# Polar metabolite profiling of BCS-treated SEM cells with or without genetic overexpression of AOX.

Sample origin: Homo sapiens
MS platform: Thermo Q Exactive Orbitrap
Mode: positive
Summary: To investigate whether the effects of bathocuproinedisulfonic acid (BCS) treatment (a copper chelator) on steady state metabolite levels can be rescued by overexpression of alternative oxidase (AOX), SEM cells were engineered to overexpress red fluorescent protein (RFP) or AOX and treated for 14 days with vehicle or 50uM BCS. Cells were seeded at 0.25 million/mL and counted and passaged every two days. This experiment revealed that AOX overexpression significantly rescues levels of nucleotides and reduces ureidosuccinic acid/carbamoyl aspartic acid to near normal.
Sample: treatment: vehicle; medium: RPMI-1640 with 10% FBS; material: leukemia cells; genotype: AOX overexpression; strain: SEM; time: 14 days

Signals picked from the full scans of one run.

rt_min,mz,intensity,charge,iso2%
18.78,414.742,1.0e5,-,-
18.78,536.682,6.5e4,-,-
18.78,598.679,6.2e4,-,-
18.78,576.697,5.8e4,-,-
18.78,254.864,5.3e4,-,-
18.78,574.634,5.1e4,-,-
18.78,438.721,4.9e4,-,-
18.78,416.739,4.7e4,-,-
18.78,698.630,4.5e4,-,-
18.78,194.877,4.2e4,-,-
18.78,760.628,4.1e4,-,-
18.78,250.843,3.8e4,-,-
18.78,576.632,3.8e4,-,-
18.78,514.698,3.7e4,-,-
18.78,676.647,3.6e4,-,-
18.78,800.586,3.5e4,-,-
18.78,798.586,3.5e4,-,-
18.81,146.165,3.6e5,-,-
18.81,250.050,1.9e5,-,-
18.81,498.725,7.2e4,-,-
18.81,158.165,6.1e4,-,-
18.81,372.750,5.4e4,-,-
18.81,207.159,4.0e4,-,-
18.84,492.690,5.5e4,-,-
18.89,160.180,6.8e4,-,-
18.89,179.128,4.4e4,-,-
18.94,86.060,4.9e4,-,-
18.99,177.148,4.1e4,-,-
19.02,322.830,1.6e5,-,-
19.02,444.768,5.9e4,-,-
19.02,510.740,4.3e4,-,-
19.02,466.776,3.9e4,-,-
19.02,324.828,3.5e4,-,-
19.04,306.857,1.2e5,-,-
19.04,388.802,8.1e4,-,-
19.07,266.865,2.3e5,-,-
19.07,428.794,4.9e4,-,-
19.07,268.863,3.4e4,-,-
19.10,372.828,5.1e4,-,-
19.10,234.869,4.2e4,-,-
19.10,241.059,3.7e4,-,-
19.12,139.050,4.6e4,-,-
19.15,168.123,8.5e4,-,-
19.15,412.820,3.5e4,-,-
19.17,213.098,1.0e5,-,-
19.17,312.899,5.6e4,-,-
19.17,296.130,5.3e4,-,-
19.17,202.917,3.4e4,-,-
19.20,184.920,1.1e5,-,-
19.20,89.107,4.1e4,-,-
19.20,277.200,3.6e4,-,-
19.23,250.891,2.1e5,-,-
19.23,290.883,1.3e5,-,-
19.23,101.059,9.2e4,-,-
19.23,356.854,6.5e4,-,-
19.23,396.846,5.2e4,-,-
19.23,218.895,5.0e4,-,-
19.25,390.876,5.3e4,-,-
19.28,178.122,6.4e4,-,-
19.33,228.195,1.6e5,-,-
19.33,309.226,8.9e4,-,-
19.33,139.111,4.7e4,-,-
19.33,177.112,4.2e4,-,-
19.33,138.055,4.1e4,-,-
19.33,378.871,3.9e4,-,-
19.36,250.987,5.8e4,-,-
19.36,177.054,5.6e4,-,-
19.36,448.348,3.9e4,-,-
19.38,172.116,4.2e4,-,-
19.41,159.149,4.8e4,-,-
19.41,256.175,4.3e4,-,-
19.43,399.248,1.1e5,-,-
19.49,172.133,1.1e5,-,-
19.49,244.190,9.6e4,-,-
19.49,222.112,4.4e4,-,-
19.49,194.084,4.0e4,-,-
19.49,205.191,3.9e4,-,-
19.49,174.992,3.6e4,-,-
19.51,199.169,1.4e5,1,-
19.51,226.180,1.3e5,1,-
19.51,160.133,3.4e4,-,-
19.54,186.944,6.0e4,-,-
19.54,241.154,4.8e4,-,-
19.56,171.112,3.9e5,-,-
19.56,152.128,7.8e4,-,-
19.56,362.896,4.9e4,-,-
19.59,234.917,2.1e5,-,-
19.59,274.910,1.6e5,-,-
19.59,168.946,1.1e5,-,-
19.59,340.880,7.1e4,-,-
19.59,140.971,6.7e4,-,-
19.59,218.948,6.1e4,-,-
19.62,132.102,6.2e4,-,-
19.64,296.925,1.3e5,-,-
19.64,180.044,6.8e4,-,-
19.64,141.051,3.7e4,-,-
19.64,226.936,3.4e4,-,-
19.67,104.070,1.0e5,-,-
19.67,202.921,8.2e4,-,-
19.67,438.838,4.3e4,-,-
19.72,297.959,7.5e4,-,-
19.77,119.039,7.6e4,-,-
19.83,194.117,1.1e5,-,-
19.83,184.180,8.1e4,-,-
19.83,190.107,5.4e4,-,-
19.85,139.018,1.2e5,-,-
19.85,233.967,6.5e4,-,-
19.88,123.040,1.6e5,-,-
19.88,351.936,7.7e4,-,-
19.88,375.935,4.7e4,-,-
19.88,256.983,3.9e4,-,-
19.90,223.063,4.4e4,-,-
19.90,257.967,3.4e4,-,-
19.93,136.950,4.3e4,-,-
19.93,219.982,4.3e4,-,-
19.93,179.990,3.9e4,-,-
19.93,422.863,3.8e4,-,-
19.93,102.013,3.5e4,-,-
19.96,120.023,6.1e4,-,-
19.96,221.016,5.0e4,-,-
19.96,162.929,4.4e4,-,-
19.96,114.066,3.9e4,-,-
19.98,161.050,1.2e5,-,-
19.98,164.067,1.1e5,-,-
19.98,188.175,7.9e4,-,-
19.98,214.090,6.5e4,-,-
19.98,190.049,6.0e4,-,-
19.98,96.957,3.6e4,-,-
19.98,157.086,3.5e4,-,-
19.98,203.955,3.5e4,-,-
19.98,223.096,3.4e4,-,-
28.16,1000.782,3.5e4,-,-
28.17,1001.785,4.1e4,-,-
28.51,1088.666,3.6e4,-,-
